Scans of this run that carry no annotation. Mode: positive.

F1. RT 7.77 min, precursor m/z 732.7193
	[308.3007 7]
	[339.2882 65]
	[340.2923 100]
	[341.2949 62]
	[392.2905 32]
	[393.2941 51]
	[394.2966 32]
	[590.5541 8]
	[591.5623 98]
	[714.5612 8]

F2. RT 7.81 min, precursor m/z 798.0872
	[262.2520 20]
	[263.2556 10]
	[599.5920 11]
	[616.6033 6]
	[617.6018 40]
	[635.6140 5]
	[779.6547 100]

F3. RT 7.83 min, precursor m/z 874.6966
	[184.0727 10]
	[816.6401 100]
	[874.6927 15]

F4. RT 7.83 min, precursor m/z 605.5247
	[59.0644 3]
	[605.5322 100]

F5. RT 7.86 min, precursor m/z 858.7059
	[59.0644 6]
	[659.5741 4]
	[673.6110 73]
	[678.6796 3]
	[679.6355 20]
	[782.6370 15]
	[782.6732 6]
	[800.6253 9]
	[800.6472 4]
	[858.6995 100]

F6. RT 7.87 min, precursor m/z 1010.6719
	[184.0732 11]
	[815.6930 11]
	[816.6852 100]

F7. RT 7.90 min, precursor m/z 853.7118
	[264.2684 17]
	[600.6025 10]
	[612.5995 23]
	[614.6151 10]
	[630.6125 25]
	[655.6140 31]
	[672.6218 7]
	[673.6272 32]
	[792.6640 23]
	[835.6789 100]

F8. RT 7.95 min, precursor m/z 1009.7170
	[184.0728 12]
	[815.6917 100]
	[1009.7184 19]

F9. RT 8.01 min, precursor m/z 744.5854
	[308.3290 2]
	[325.2762 3]
	[339.2871 37]
	[353.3017 4]
	[367.3196 2]
	[406.3072 19]
	[462.2948 2]
	[603.5652 15]
	[726.5724 2]
	[744.5850 100]

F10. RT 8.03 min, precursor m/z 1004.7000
	[116.9689 2]
	[195.0351 28]
	[262.2511 2]
	[612.6003 4]
	[630.6133 16]
	[648.6216 3]
	[792.6666 43]
	[810.6729 22]
	[856.6505 2]
	[1004.7001 100]

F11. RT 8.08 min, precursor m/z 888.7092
	[184.0726 11]
	[830.6588 100]
	[888.7037 28]

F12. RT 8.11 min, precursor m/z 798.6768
	[264.2676 21]
	[600.6033 13]
	[618.6133 46]
	[636.6240 7]
	[780.6640 100]
	[798.6752 39]

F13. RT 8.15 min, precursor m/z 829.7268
	[184.0727 17]
	[631.6166 5]
	[632.6289 32]
	[648.6221 12]
	[649.6262 66]
	[650.6387 72]
	[666.6336 17]
	[667.6371 100]
	[811.6785 5]
	[812.6888 64]

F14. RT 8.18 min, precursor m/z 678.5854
	[263.2365 7]
	[379.2849 20]
	[381.2994 86]
	[407.3146 100]
	[409.3333 3]
	[573.4848 92]
	[601.5142 10]
	[661.5347 14]

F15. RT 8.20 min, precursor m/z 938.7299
	[184.0734 20]
	[522.3779 5]
	[878.5046 11]
	[878.6531 7]
	[880.6614 100]
	[880.6883 48]
	[938.7410 50]

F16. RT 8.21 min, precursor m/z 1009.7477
	[184.0730 12]
	[815.6943 100]

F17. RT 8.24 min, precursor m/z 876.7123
	[184.0721 15]
	[504.3437 6]
	[562.4258 3]
	[603.5243 3]
	[689.6391 5]
	[690.6399 17]
	[691.6482 88]
	[818.6561 100]
	[873.6671 3]

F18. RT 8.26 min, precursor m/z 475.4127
	[107.0512 75]
	[149.0596 100]
	[163.1158 38]
	[167.0693 30]
	[167.0837 8]
	[205.1243 8]
	[419.3471 84]
	[419.3720 18]
	[475.4104 57]

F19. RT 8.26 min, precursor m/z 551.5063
	[107.0498 21]
	[149.0578 28]
	[150.0627 31]
	[168.0701 16]
	[421.3583 55]
	[422.3553 47]
	[477.4136 40]
	[478.4212 100]
	[534.4946 15]
	[551.5146 86]

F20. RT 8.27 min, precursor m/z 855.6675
	[184.0731 8]
	[264.2669 5]
	[656.6338 6]
	[657.6346 29]
	[675.6422 31]
	[683.5934 5]
	[807.5810 7]
	[837.6947 100]
	[844.6721 58]
	[855.6752 68]

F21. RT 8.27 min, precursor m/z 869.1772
	[184.0731 68]
	[683.5850 23]
	[685.5993 35]
	[807.5798 22]
	[809.5928 35]
	[844.6754 76]
	[845.6741 59]
	[866.6543 100]
	[867.6643 70]
	[869.1677 61]

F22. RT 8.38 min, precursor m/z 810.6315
	[264.2696 35]
	[392.2914 44]
	[419.3502 100]
	[421.3648 14]
	[612.6032 10]
	[618.6179 9]
	[630.6130 76]
	[648.6263 20]
	[669.6125 48]
	[792.6633 68]

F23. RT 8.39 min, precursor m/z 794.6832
	[252.2673 2]
	[264.2679 18]
	[282.2779 2]
	[368.3864 1]
	[602.6199 2]
	[614.6191 14]
	[616.6328 4]
	[632.6295 7]
	[792.1270 1]
	[794.6791 100]

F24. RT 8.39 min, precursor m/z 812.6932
	[252.2676 5]
	[264.2676 19]
	[282.2786 7]
	[602.6197 7]
	[614.6185 31]
	[616.6340 8]
	[632.6276 67]
	[650.6392 14]
	[794.6785 100]
	[812.6888 19]

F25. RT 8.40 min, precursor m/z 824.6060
	[164.0082 2]
	[262.2532 2]
	[630.5848 3]
	[644.6329 8]
	[661.6061 4]
	[683.5861 12]
	[781.5714 8]
	[806.6598 2]
	[806.6902 7]
	[824.6058 100]

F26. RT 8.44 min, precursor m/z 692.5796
	[393.3008 12]
	[395.3154 23]
	[407.3149 12]
	[421.3298 16]
	[573.4880 19]
	[577.5151 5]
	[587.5020 12]
	[601.5117 7]
	[675.5779 6]
	[692.5772 100]

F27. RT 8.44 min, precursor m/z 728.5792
	[293.2288 11]
	[311.2431 13]
	[339.2894 86]
	[383.3147 100]
	[390.2710 28]
	[390.2893 10]
	[455.3107 18]
	[587.5374 24]
	[623.5029 34]
	[711.5655 13]

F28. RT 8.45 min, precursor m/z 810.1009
	[264.2573 21]
	[519.4339 33]
	[519.4521 31]
	[520.4401 100]
	[546.4592 17]
	[547.4676 27]
	[548.4629 14]
	[548.4792 22]
	[774.6614 68]
	[792.6759 48]

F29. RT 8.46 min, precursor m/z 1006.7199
	[195.0351 23]
	[330.2719 5]
	[463.2124 5]
	[562.5211 6]
	[632.6279 18]
	[638.4128 9]
	[794.6774 35]
	[812.6940 18]
	[989.7830 15]
	[1006.7168 100]

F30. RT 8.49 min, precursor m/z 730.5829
	[339.2874 29]
	[392.2909 15]
	[407.3169 3]
	[409.3284 5]
	[433.3242 3]
	[462.2943 3]
	[589.5483 7]
	[597.4881 4]
	[625.5123 4]
	[730.5723 100]

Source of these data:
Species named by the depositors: Mus musculus
This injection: genotype: db/m control; material: Sciatic Nerve; health: control; method: positive ion mode
Project: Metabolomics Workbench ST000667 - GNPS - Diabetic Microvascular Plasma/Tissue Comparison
